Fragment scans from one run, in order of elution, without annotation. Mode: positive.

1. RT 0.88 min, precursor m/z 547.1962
strong (>30%): 337.105
medium (5-30%): 338.112 337.037 233.077
weak (<5%): 529.293 372.047 365.050 340.053 339.122 339.070 336.997 336.967 335.082 261.095 234.077 229.050 149.066 108.007

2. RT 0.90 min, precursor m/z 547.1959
strong (>30%): 337.104
medium (5-30%): 338.109 337.028 233.079
weak (<5%): 415.121 405.139 371.027 365.103 356.986 339.097 336.704 301.110 291.075 267.131 234.073 233.045 189.040 175.034

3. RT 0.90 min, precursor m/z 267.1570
strong (>30%): 263.038 251.206 250.153 217.208 179.094 162.056 157.092 145.041 109.106
medium (5-30%): 249.161 199.094

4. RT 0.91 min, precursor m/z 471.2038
strong (>30%): 337.102 261.110
medium (5-30%): 339.124 338.106 298.064 262.118 233.078 225.102
weak (<5%): 413.075 338.053 291.107 262.067 261.053 256.094 202.051 191.065 163.066 159.087

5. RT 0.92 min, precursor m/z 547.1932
strong (>30%): 337.104
medium (5-30%): 338.110 338.061 233.080
weak (<5%): 545.120 523.146 414.289 413.079 339.119 337.021 336.984 303.123 297.093 287.858 268.985 261.111 235.118 234.079

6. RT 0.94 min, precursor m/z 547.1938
strong (>30%): 337.104
medium (5-30%): 338.110 233.070
weak (<5%): 365.139 339.098 338.059 337.205 337.039 336.203 323.916 289.176 285.026 267.057 264.046 248.740 234.977 234.086 203.023

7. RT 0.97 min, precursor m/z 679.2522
strong (>30%): 365.136 337.106
medium (5-30%): 367.143 366.144 338.112
weak (<5%): 637.900 485.084 452.268 368.150 367.061 366.066 365.052 339.094 337.028 336.009 313.894 201.002 183.028

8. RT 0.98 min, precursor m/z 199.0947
strong (>30%): 192.995 181.088 176.973 154.090 141.054 125.059 105.034 99.047
medium (5-30%): 182.082 123.077

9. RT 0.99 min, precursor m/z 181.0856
strong (>30%): 163.137 159.971 137.059 135.113 113.966 105.032
medium (5-30%): 177.978 164.096 98.976

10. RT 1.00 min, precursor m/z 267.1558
strong (>30%): 267.157
medium (5-30%): 263.063 243.071 238.021 189.119 150.138 105.042
weak (<5%): 221.075 212.061 121.106

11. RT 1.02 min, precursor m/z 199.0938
strong (>30%): 197.232 197.089 181.164 181.081 143.103 123.038 89.066 85.024

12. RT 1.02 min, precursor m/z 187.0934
strong (>30%): 182.954 169.085 160.971 142.095 127.078 108.052

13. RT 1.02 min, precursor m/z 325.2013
strong (>30%): 325.198
medium (5-30%): 323.094 309.189 269.132 267.167 267.118 265.248 257.994 241.216 237.120 215.025 167.010 161.995 161.129
weak (<5%): 244.843

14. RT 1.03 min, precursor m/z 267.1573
strong (>30%): 267.157
medium (5-30%): 250.152 241.046 233.223 215.018 209.080 197.002 184.093 179.034 169.046 113.062
weak (<5%): 225.853 175.154

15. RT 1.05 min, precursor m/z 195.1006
strong (>30%): 105.039

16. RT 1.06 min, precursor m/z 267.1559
strong (>30%): 267.154
medium (5-30%): 249.144 248.233 247.248 239.085 221.078 219.083 207.068 205.010 203.061 163.072
weak (<5%): 231.101 191.914

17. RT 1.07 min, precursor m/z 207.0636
strong (>30%): 207.067 105.037
medium (5-30%): 201.002 199.040 190.168 187.001 179.069 177.092 163.036

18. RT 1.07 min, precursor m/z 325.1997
strong (>30%): 303.302 298.128 265.114 239.052 190.998 184.102 181.084 170.994 169.093 105.029
medium (5-30%): 284.246

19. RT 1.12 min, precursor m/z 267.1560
strong (>30%): 267.160
medium (5-30%): 265.123 263.043 243.040 240.068 231.146 221.041 215.115 193.161 182.018 166.986 123.086 92.061
weak (<5%): 265.186

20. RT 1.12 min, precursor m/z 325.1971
strong (>30%): 325.199
medium (5-30%): 323.077 302.108 280.127 265.245 241.126 233.032 197.111 191.073 183.081 155.121 147.069 139.037

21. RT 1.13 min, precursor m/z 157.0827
strong (>30%): 157.086
medium (5-30%): 105.037 97.071 96.092
weak (<5%): 142.854

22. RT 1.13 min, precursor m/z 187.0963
strong (>30%): 187.094 169.082 123.080
medium (5-30%): 169.053 168.073 163.028 151.079 141.097 121.052 109.065 94.074

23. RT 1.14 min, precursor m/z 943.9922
strong (>30%): 944.005
medium (5-30%): 800.719 631.120 498.986 459.083 378.797 365.116 326.199
weak (<5%): 576.154

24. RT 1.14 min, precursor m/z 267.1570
strong (>30%): 250.123 244.009 240.034 235.084 220.106 208.036 159.003 149.975 123.116

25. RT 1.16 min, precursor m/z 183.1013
strong (>30%): 183.098
medium (5-30%): 167.071 165.085 159.967 159.948 155.075 147.118 141.963 141.942 130.970 98.969 97.969 95.961 89.934

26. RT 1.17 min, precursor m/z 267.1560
strong (>30%): 267.159
medium (5-30%): 265.106 249.141 245.060 244.034 208.102 156.109 151.027 145.104
weak (<5%): 197.021

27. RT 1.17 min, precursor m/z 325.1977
strong (>30%): 325.202
medium (5-30%): 283.024 277.121 267.057 265.230 251.185 244.995 236.119 195.092 181.054 178.043 175.005 155.006 153.041
weak (<5%): 323.187

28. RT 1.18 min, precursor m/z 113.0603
strong (>30%): 113.060
medium (5-30%): 95.050

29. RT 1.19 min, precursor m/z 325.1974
strong (>30%): 325.196
medium (5-30%): 286.050 273.142 249.030 225.048 219.070 212.991 195.103 169.068 116.965

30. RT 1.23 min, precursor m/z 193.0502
strong (>30%): 175.086 155.072 135.014 89.060

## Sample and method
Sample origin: Homo sapiens
Instrument: maXis
Preparation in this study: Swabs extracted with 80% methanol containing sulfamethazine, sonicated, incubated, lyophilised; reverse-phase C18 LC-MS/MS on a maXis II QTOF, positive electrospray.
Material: skin swab
Treatment: decomposition of donor body outdoors
Method: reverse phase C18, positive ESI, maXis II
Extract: 80% methanol
Clinical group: deceased
Study: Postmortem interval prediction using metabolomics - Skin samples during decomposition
